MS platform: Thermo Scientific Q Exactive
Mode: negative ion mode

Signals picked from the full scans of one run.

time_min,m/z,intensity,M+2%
1.06,120.988,5.0e4,-
1.06,115.032,4.4e4,-
1.06,88.998,4.1e4,-
1.11,130.135,1.4e5,-
1.12,179.038,4.4e5,-
1.13,91.030,4.5e4,-
1.17,195.906,4.9e4,-
1.19,95.011,7.1e4,-
1.19,116.112,5.6e4,-
1.19,112.090,5.3e4,-
1.19,121.073,4.5e4,-
1.21,117.004,4.2e4,-
1.22,91.030,4.3e4,-
1.25,117.004,4.0e4,-
1.27,116.035,8.3e4,-
1.27,91.030,5.0e4,-
1.31,114.936,7.1e4,-
1.33,130.134,9.3e4,-
1.33,136.017,6.5e4,-
1.33,91.030,4.8e4,-
1.37,130.040,8.7e4,-
1.37,136.017,6.8e4,-
1.37,94.951,6.1e4,-
1.38,114.936,7.0e4,-
1.38,116.032,4.8e4,-
1.45,116.935,3.7e4,-
1.47,116.035,7.4e4,-
1.47,120.987,4.8e4,-
1.48,130.135,6.8e4,-
1.48,95.011,4.6e4,-
1.48,121.073,4.5e4,-
1.48,116.112,3.9e4,-
1.51,130.040,8.2e4,-
1.55,89.052,3.8e4,-
1.58,116.035,6.7e4,-
1.58,120.988,4.9e4,-
1.58,94.951,3.7e4,-
1.66,118.918,4.6e4,-
1.67,145.051,5.6e4,-
1.82,130.135,4.6e4,-
1.86,649.126,9.2e4,-
1.90,489.278,2.0e5,-
1.90,433.141,8.0e4,-
1.93,473.283,1.3e5,-
1.93,98.956,4.0e4,-
1.93,217.977,3.8e4,-
1.95,332.174,4.2e4,-
1.96,218.979,9.5e4,-
1.96,145.051,4.7e4,-
1.96,187.007,4.6e4,-
1.97,172.991,2.1e5,-
1.98,315.137,3.5e5,-
1.98,121.073,3.8e4,-
1.98,95.011,3.7e4,-
2.00,158.987,4.8e4,-
2.01,116.035,5.5e4,-
2.01,182.010,3.8e4,-
2.02,283.111,6.4e4,-
2.08,243.992,5.5e4,-
2.16,126.953,1.4e5,-
2.17,255.088,4.8e4,-
2.17,91.030,4.5e4,-
2.18,497.168,1.1e5,-
2.18,207.012,5.5e4,-
2.20,249.078,3.7e4,-
2.21,82.954,1.3e5,-
2.21,241.073,7.3e4,-
2.22,84.951,4.9e4,-
2.24,246.008,3.4e5,-
2.24,367.359,6.0e4,-
2.24,272.884,4.5e4,-
2.28,327.233,1.3e5,-
2.28,339.327,6.6e4,-
2.30,311.296,4.0e5,-
2.30,297.280,6.4e4,-
2.30,200.986,6.4e4,-
2.30,309.280,4.3e4,-
2.31,303.233,2.7e5,-
2.32,329.270,4.8e4,-
2.32,343.899,4.0e4,-
2.33,343.286,2.4e5,8
2.33,339.927,1.7e5,-
2.33,567.536,7.7e4,-
2.33,124.984,7.4e4,-
2.33,122.025,6.5e4,-
2.33,168.067,6.3e4,-
2.33,379.253,6.2e4,-
2.33,269.140,5.4e4,-
2.33,132.057,5.0e4,-
2.34,417.905,4.6e4,-
2.34,269.249,3.4e5,-
2.34,143.991,9.6e4,-
2.34,539.505,9.1e4,-
2.34,451.151,8.1e4,-
2.34,267.233,6.6e4,-
2.34,231.944,4.4e4,-
2.34,338.931,4.2e4,-
2.36,177.997,8.6e4,-
2.36,351.221,8.3e4,-
2.36,243.900,5.7e4,-
2.36,107.050,4.8e4,-
2.36,284.422,4.4e4,-
2.37,253.218,3.5e5,-
2.37,221.987,4.6e4,-
2.37,287.612,3.9e4,-
2.38,241.218,3.9e5,-
2.38,315.254,3.3e5,-
2.38,447.135,2.1e5,-
2.38,915.599,1.3e5,-
2.38,773.589,9.0e4,-
2.38,357.938,8.9e4,-
2.38,511.473,6.7e4,-
2.38,679.318,5.9e4,-
2.38,975.620,5.2e4,-
2.38,371.066,4.9e4,-
2.38,138.056,4.8e4,-
2.38,301.239,4.4e4,-
2.38,239.202,4.3e4,-
2.38,805.579,3.7e4,-
2.39,529.463,1.6e5,-
2.39,697.293,6.9e4,-
2.39,823.740,3.8e4,-
2.39,301.218,2.1e5,-
2.39,151.061,7.7e4,-
2.39,277.181,6.6e4,-
2.39,698.287,6.1e4,-
2.39,254.031,5.7e4,-
2.39,621.474,3.8e4,-
2.40,599.490,1.5e5,-
2.40,214.109,8.1e4,-
2.40,163.040,6.4e4,-
2.40,225.186,4.8e4,-
2.40,220.147,4.0e4,-
2.41,655.553,3.4e5,9
2.41,255.104,1.7e5,-
2.41,585.329,7.9e4,-
2.43,154.015,2.3e5,-
2.43,149.024,9.5e4,-
2.43,313.239,5.0e4,-
2.44,293.176,2.2e5,-
2.44,251.013,1.1e5,-
2.44,122.024,5.5e4,-
2.45,233.155,3.0e5,-
2.45,655.422,2.6e5,-
2.45,701.558,7.0e4,-
2.46,253.124,7.3e4,-
2.46,683.584,4.6e4,-
2.46,729.589,3.7e4,-
2.47,715.444,3.8e4,-
2.47,107.036,3.8e4,-
2.48,200.174,7.2e4,-
2.50,115.921,3.3e5,-
2.50,188.952,1.7e5,-
2.50,242.176,1.5e5,-
2.50,343.171,1.1e5,-
2.50,396.349,1.0e5,-
2.50,265.181,8.0e4,-
2.50,305.024,8.0e4,-
2.50,278.001,6.1e4,-
2.50,94.951,4.6e4,-
2.50,120.987,4.1e4,-
2.51,164.035,1.7e5,-
2.51,190.949,1.7e5,-
2.51,401.088,1.6e5,-
2.51,295.228,7.4e4,-
2.51,99.926,7.0e4,-
2.51,221.082,6.3e4,-
2.51,116.972,5.7e4,-
2.51,101.981,5.5e4,-
2.51,383.208,5.3e4,-
2.51,390.240,4.4e4,-
2.51,299.075,4.2e4,-
2.52,105.989,3.3e5,-
2.52,443.248,2.1e5,-
2.52,314.078,1.6e5,-
2.52,166.040,9.7e4,-
2.52,395.244,8.8e4,-
2.52,167.038,8.0e4,-
2.52,127.004,7.6e4,-
2.52,255.197,7.0e4,-
2.52,300.263,5.7e4,-
2.52,95.010,5.5e4,-
2.52,121.072,4.9e4,-
2.52,116.921,4.4e4,-
2.52,138.953,4.2e4,-
2.52,126.936,4.1e4,-
2.52,367.213,3.8e5,-
2.52,420.250,3.7e5,-
2.52,113.024,3.7e5,-
2.52,149.009,2.6e5,-
2.52,297.047,2.0e5,-
2.52,91.022,2.0e5,-
2.52,613.542,1.5e5,-
2.52,110.958,1.3e5,-
2.52,215.119,1.3e5,-
2.52,119.947,1.3e5,-
2.52,373.046,1.3e5,-
2.52,137.987,1.2e5,-
2.52,448.328,1.1e5,-
2.52,255.363,1.1e5,-
